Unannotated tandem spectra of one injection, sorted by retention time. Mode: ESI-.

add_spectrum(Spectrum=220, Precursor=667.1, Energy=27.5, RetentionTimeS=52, peaks=[(221.0,5.0),(280.4,2.1),(281.2,2.7),(323.0,16.4),(324.1,10.1),(341.0,71.1),(342.0,44.4),(343.1,2.4),(424.9,16.0),(425.9,15.5),(444.0,2.1),(503.0,78.1),(504.0,100.0),(505.1,5.3),(545.1,8.6),(546.2,15.6),(587.3,6.6),(588.1,21.8),(605.0,17.2),(605.9,32.1),(648.0,4.1)])

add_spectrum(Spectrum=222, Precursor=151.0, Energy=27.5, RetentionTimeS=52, peaks=[(74.1,0.6),(107.9,8.8),(151.0,100.0)])

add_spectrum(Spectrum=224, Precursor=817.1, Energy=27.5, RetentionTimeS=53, peaks=[(323.1,8.0),(341.0,13.0),(424.7,5.1),(502.9,42.8),(545.2,10.6),(586.9,15.2),(604.9,18.1),(664.5,10.2),(665.1,100.0)])

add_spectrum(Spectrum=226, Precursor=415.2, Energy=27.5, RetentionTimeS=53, peaks=[(131.1,3.0),(142.9,21.9),(149.0,3.8),(160.9,21.9),(178.9,100.0),(221.0,16.6),(235.1,16.5),(253.0,34.8),(261.9,40.3),(263.1,9.2),(280.9,8.2),(323.1,6.8),(341.0,6.9),(355.0,2.7),(397.2,3.7)])

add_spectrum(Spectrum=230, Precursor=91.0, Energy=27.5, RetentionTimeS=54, peaks=[(59.0,6.0),(71.0,9.4),(89.0,4.0),(90.9,100.0)])

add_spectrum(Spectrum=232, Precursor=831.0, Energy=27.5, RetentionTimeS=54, peaks=[(415.1,100.0)])

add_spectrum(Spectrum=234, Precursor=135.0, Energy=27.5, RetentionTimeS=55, peaks=[(91.0,100.0),(106.4,4.2),(108.1,2.8),(115.0,2.3),(117.2,4.0),(134.9,83.3)])

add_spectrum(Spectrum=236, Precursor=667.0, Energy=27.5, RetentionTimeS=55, peaks=[(221.1,4.7),(222.0,2.2),(280.9,2.7),(323.2,12.0),(324.1,6.6),(341.0,67.8),(341.9,35.9),(343.0,2.8),(383.1,14.3),(384.1,8.9),(412.6,2.4),(425.0,9.5),(426.0,9.6),(442.9,17.8),(443.9,11.9),(485.2,12.9),(486.2,7.0),(487.2,2.4),(503.0,100.0),(504.0,92.7),(505.1,6.6),(545.2,5.0),(546.3,8.0),(587.0,9.7),(588.1,24.1),(605.0,10.8),(606.0,25.3),(647.0,4.5),(648.0,17.1)])

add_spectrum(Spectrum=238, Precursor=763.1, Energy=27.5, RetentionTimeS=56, peaks=[(221.0,8.1),(276.6,2.0),(281.0,3.2),(323.0,14.2),(323.9,2.2),(328.1,3.2),(340.9,75.8),(341.6,5.3),(346.1,100.0),(347.2,12.2),(383.1,70.5),(412.9,5.2),(424.8,21.4),(442.8,40.6),(485.0,8.7),(503.0,96.1),(523.0,3.1),(545.2,70.9),(546.4,5.7),(585.8,4.0),(587.0,43.3),(599.5,3.4),(601.0,10.9),(602.4,2.0),(605.1,9.5),(647.0,2.6),(665.3,39.7),(666.2,3.1),(703.2,7.8),(745.2,26.2),(746.3,4.5)])

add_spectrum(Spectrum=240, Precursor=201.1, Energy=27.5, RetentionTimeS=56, peaks=[(156.0,100.0)])

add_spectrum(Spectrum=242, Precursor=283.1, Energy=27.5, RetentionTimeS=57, peaks=[(150.9,100.0),(152.1,3.8)])

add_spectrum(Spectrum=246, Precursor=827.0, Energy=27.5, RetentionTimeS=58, peaks=[(323.1,94.4),(340.9,10.3),(424.9,4.0),(442.9,4.3),(502.3,6.5),(503.1,47.4),(545.3,28.0),(586.5,5.2),(587.1,37.1),(604.8,20.7),(665.1,100.0),(707.2,26.9),(749.2,49.5),(766.4,3.0),(767.2,21.6),(809.2,12.8)])

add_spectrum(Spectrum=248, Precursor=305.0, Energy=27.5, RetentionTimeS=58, peaks=[(110.9,100.0)])

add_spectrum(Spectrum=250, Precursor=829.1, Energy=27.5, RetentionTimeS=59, peaks=[(323.1,36.2),(324.2,6.0),(341.0,16.4),(341.9,2.7),(425.1,3.2),(502.9,47.3),(504.1,10.1),(545.2,13.3),(546.2,5.2),(587.0,24.7),(588.0,8.4),(604.9,27.5),(606.0,4.5),(665.0,100.0),(666.1,26.7),(707.2,11.7),(708.2,4.6),(749.1,15.8),(750.2,8.7),(767.0,12.4),(768.2,4.0),(809.0,2.4)])

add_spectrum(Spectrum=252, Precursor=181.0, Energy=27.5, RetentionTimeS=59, peaks=[(122.1,5.5),(137.1,8.0),(137.9,79.4),(139.0,3.9),(180.9,100.0)])

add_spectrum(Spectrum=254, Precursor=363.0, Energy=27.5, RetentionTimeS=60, peaks=[(180.9,100.0)])

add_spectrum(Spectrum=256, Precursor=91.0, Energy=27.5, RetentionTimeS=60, peaks=[(59.0,6.0),(70.9,10.5),(88.9,4.7),(91.0,100.0)])

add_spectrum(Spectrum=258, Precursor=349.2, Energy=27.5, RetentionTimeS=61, peaks=[(145.1,3.1),(167.0,2.0),(187.1,67.7),(259.1,100.0),(260.2,2.2),(289.1,2.3),(301.2,2.5),(331.2,2.8)])

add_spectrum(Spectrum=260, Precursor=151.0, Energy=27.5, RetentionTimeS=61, peaks=[(50.2,16.9),(100.0,20.4),(121.1,0.5),(136.0,1.1),(150.9,100.0)])

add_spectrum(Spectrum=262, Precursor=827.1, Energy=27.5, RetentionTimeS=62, peaks=[(323.1,2.0),(341.0,12.0),(383.2,6.7),(442.8,13.0),(485.1,6.1),(503.0,58.2),(545.1,4.1),(586.9,17.6),(604.9,4.2),(665.0,100.0),(707.3,13.1),(749.0,37.1),(766.9,22.9)])

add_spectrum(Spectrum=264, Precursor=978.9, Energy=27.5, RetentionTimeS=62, peaks=[(323.3,4.4),(503.1,5.5),(586.1,4.1),(587.1,6.3),(664.8,13.5),(706.9,2.4),(707.6,3.4),(749.4,8.2),(766.8,2.1),(827.1,100.0)])

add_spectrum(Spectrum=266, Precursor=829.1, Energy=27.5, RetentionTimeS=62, peaks=[(323.1,18.5),(324.1,4.0),(340.9,10.3),(341.9,3.3),(442.9,8.3),(444.1,2.6),(485.0,3.8),(486.1,2.1),(502.9,56.7),(504.1,22.6),(545.1,4.4),(546.3,2.5),(587.0,14.7),(588.0,10.6),(604.8,6.7),(605.9,3.2),(665.0,100.0),(666.1,67.8),(707.2,5.4),(708.3,6.9),(749.0,19.3),(750.1,24.3),(767.0,17.1),(768.0,14.5)])

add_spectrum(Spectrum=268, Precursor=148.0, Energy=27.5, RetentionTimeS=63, peaks=[(71.1,2.9),(84.9,1.1),(100.0,47.8),(129.0,6.0),(130.1,1.6),(148.0,100.0)])

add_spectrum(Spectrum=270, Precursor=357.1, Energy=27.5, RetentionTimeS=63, peaks=[(277.0,100.0),(278.1,12.9)])

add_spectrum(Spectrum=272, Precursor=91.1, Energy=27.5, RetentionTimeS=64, peaks=[(58.9,6.8),(70.9,8.7),(88.9,5.3),(90.9,100.0)])

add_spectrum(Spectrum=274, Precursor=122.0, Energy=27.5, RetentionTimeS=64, peaks=[(78.0,9.5),(121.9,100.0)])

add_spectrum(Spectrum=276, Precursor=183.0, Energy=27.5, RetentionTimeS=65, peaks=[(139.1,2.6),(164.9,100.0)])

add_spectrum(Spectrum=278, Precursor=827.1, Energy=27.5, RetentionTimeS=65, peaks=[(323.1,2.2),(341.0,22.2),(383.2,3.3),(424.9,6.2),(443.1,2.3),(485.2,2.9),(503.0,60.0),(545.3,16.9),(587.0,16.1),(604.9,21.3),(665.0,100.0),(707.2,18.4),(749.1,26.2),(767.0,23.6)])

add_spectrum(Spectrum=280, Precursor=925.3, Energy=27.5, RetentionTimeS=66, peaks=[(303.1,2.3),(312.2,2.4),(340.9,32.9),(342.2,2.9),(383.1,26.2),(384.1,4.4),(412.6,2.8),(424.9,6.7),(442.8,16.8),(485.1,7.2),(502.9,89.8),(504.0,14.1),(545.1,48.8),(546.2,5.7),(586.9,26.2),(588.1,10.4),(605.1,8.5),(665.1,79.0),(666.1,15.0),(707.3,100.0),(708.3,34.2),(749.1,47.7),(750.2,13.7),(767.8,2.4),(827.3,17.3),(902.4,3.3),(907.3,45.6),(908.4,16.0)])

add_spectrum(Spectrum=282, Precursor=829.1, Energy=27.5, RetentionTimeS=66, peaks=[(340.9,18.4),(342.1,6.2),(383.2,4.9),(384.2,3.5),(442.8,7.2),(443.8,5.1),(485.1,2.7),(486.2,3.6),(503.0,58.2),(504.1,32.9),(545.2,6.2),(546.3,4.0),(587.1,13.3),(588.0,9.7),(605.0,11.0),(606.0,5.6),(665.0,100.0),(666.1,97.8),(707.3,5.8),(708.2,9.7),(749.2,18.9),(750.2,23.8),(767.0,17.7),(768.0,22.0),(809.2,2.4)])

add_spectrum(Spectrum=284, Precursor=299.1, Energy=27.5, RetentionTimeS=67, peaks=[(166.9,100.0),(167.9,3.1)])

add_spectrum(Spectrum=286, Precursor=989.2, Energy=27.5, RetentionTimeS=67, peaks=[(323.1,19.8),(502.6,5.4),(503.2,2.4),(587.0,6.4),(605.0,3.1),(665.0,38.0),(707.3,13.1),(749.1,13.8),(767.0,6.5),(827.0,100.0),(869.2,8.6),(911.2,7.1),(928.8,5.4),(929.4,2.6)])

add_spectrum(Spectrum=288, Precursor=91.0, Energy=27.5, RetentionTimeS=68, peaks=[(59.0,6.4),(71.0,8.4),(88.9,4.1),(90.9,100.0)])

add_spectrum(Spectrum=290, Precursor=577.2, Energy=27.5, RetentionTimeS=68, peaks=[(179.0,32.9),(221.1,23.9),(253.1,2.5),(263.0,4.5),(280.9,3.6),(321.9,4.0),(323.1,5.0),(340.9,28.3),(383.1,100.0),(384.1,9.8),(397.1,36.9),(398.1,4.0),(415.2,13.4),(425.0,4.4),(442.9,8.8)])

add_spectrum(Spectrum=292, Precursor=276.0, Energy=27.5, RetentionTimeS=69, peaks=[(101.1,50.4),(113.4,3.3),(114.0,30.2),(143.1,5.4),(156.1,7.0),(160.9,97.9),(185.9,100.0),(187.2,3.1),(214.1,4.3),(216.0,9.5),(257.1,2.8)])

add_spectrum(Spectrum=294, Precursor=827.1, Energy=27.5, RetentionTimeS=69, peaks=[(340.4,2.1),(341.0,9.6),(383.2,7.9),(442.9,8.6),(485.2,19.8),(502.9,48.9),(545.2,19.2),(586.9,24.6),(605.0,14.0),(665.1,70.7),(707.4,8.2),(749.1,100.0),(766.9,20.5),(808.5,4.4),(809.1,34.9)])

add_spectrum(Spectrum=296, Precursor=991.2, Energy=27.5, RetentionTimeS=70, peaks=[(383.2,5.4),(384.2,3.4),(485.2,50.7),(486.3,44.7),(605.1,9.5),(606.1,14.5),(665.0,28.9),(666.0,45.4),(707.4,3.7),(708.3,7.9),(749.0,7.5),(750.1,21.6),(767.3,3.0),(768.0,6.2),(827.3,35.4),(828.0,100.0),(869.7,4.7),(870.4,9.0),(912.0,37.5),(929.5,4.6),(930.1,10.3)])

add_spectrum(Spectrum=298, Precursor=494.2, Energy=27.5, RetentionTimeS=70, peaks=[(142.7,2.1),(144.1,3.9),(161.0,65.7),(215.8,9.2),(274.1,3.3),(276.1,27.2),(277.0,5.7),(321.2,3.6),(331.2,3.6),(341.0,4.0),(413.1,10.3),(431.6,10.5),(434.2,47.8),(436.0,2.8),(449.3,10.6),(455.0,36.7),(464.0,100.0),(476.0,18.3),(476.8,15.2),(477.5,3.3),(485.2,56.2)])

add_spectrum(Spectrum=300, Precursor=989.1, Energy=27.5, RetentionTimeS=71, peaks=[(383.2,6.5),(485.2,59.9),(502.9,12.4),(545.1,4.6),(575.0,2.7),(587.0,3.5),(604.4,2.7),(605.1,21.1),(647.1,3.4),(665.0,88.4),(707.3,10.8),(748.5,3.0),(749.2,22.3),(767.0,11.2),(827.1,100.0),(869.3,8.5),(911.1,32.1),(929.2,8.8)])

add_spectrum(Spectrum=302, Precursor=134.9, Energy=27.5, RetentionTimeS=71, peaks=[(91.0,2.5),(92.0,3.7),(134.9,100.0)])

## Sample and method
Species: Rattus norvegicus
Mass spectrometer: Thermo Q Exactive Orbitrap
Study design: Study of cerebral metabolite pools in rat brain after acute cocaine injection and after withdrawal following repeated cocaine, compared with controls.
Material: brain tissue
Method: negative mode, reversed phase C18-PFP
This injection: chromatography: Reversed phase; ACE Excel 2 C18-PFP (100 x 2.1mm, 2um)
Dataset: Cocaine administration and withdrawal
